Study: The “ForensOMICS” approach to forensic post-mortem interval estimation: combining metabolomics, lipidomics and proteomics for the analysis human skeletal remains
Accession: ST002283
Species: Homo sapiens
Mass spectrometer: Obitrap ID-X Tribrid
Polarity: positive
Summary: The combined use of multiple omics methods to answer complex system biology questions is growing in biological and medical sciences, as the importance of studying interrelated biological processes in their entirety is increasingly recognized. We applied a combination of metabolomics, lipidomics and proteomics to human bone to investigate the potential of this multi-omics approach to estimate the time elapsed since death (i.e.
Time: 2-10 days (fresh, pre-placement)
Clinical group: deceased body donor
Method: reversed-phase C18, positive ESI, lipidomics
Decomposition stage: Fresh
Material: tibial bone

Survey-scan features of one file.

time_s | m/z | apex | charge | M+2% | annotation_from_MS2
843 | 1140.8221 | 1.1e7 | 1 | - |
843 | 876.6637 | 1.0e7 | 1 | - |
843 | 702.5384 | 1.0e7 | 1 | - |
843 | 556.4436 | 9.8e6 | 1 | - |
843 | 600.4698 | 9.6e6 | 1 | - |
843 | 832.6376 | 9.4e6 | 1 | - |
843 | 911.7324 | 9.2e6 | - | - |
843 | 1096.7953 | 9.0e6 | 1 | 25 |
843 | 728.5906 | 8.8e6 | 1 | - |
843 | 821.5724 | 8.7e6 | 2 | - |
843 | 788.6111 | 8.3e6 | 1 | - |
843 | 512.4172 | 8.3e6 | 1 | - |
843 | 1184.8484 | 8.0e6 | 1 | 23 |
843 | 901.6272 | 8.0e6 | 2 | - |
843 | 644.4964 | 7.9e6 | 1 | - |
843 | 746.5648 | 7.9e6 | 1 | - |
843 | 844.0872 | 7.6e6 | 1 | - |
843 | 744.5856 | 7.5e6 | 1 | - |
843 | 684.5641 | 7.4e6 | 1 | - |
843 | 468.3910 | 6.3e6 | - | - |
843 | 923.6398 | 6.1e6 | 2 | - |
843 | 790.5905 | 6.0e6 | - | - |
843 | 688.5225 | 5.6e6 | 1 | - |
843 | 700.5588 | 5.3e6 | 1 | - |
843 | 866.0998 | 4.9e6 | - | - |
843 | 640.5376 | 4.8e6 | 1 | - |
843 | 945.6539 | 4.8e6 | 2 | - |
843 | 887.6111 | 4.5e6 | 2 | - |
845 | 906.7759 | 3.3e7 | 1 | - |
845 | 876.8011 | 2.7e7 | - | - | TG 52:2, C55H102O6 [M+NH4]+
845 | 932.7919 | 2.5e7 | - | - |
845 | 904.7609 | 1.9e7 | 1 | - |
845 | 848.7707 | 1.8e7 | - | - | TG 50:2, C53H98O6 [M+NH4]+
845 | 872.7713 | 1.4e7 | 1 | - |
845 | 930.7765 | 1.3e7 | 1 | - |
845 | 890.7809 | 1.2e7 | 1 | - |
845 | 880.7578 | 9.7e6 | - | - |
845 | 916.7969 | 8.8e6 | 1 | - | C57H106NO7+
845 | 935.8105 | 7.5e6 | - | - |
845 | 950.8017 | 7.2e6 | 1 | - |
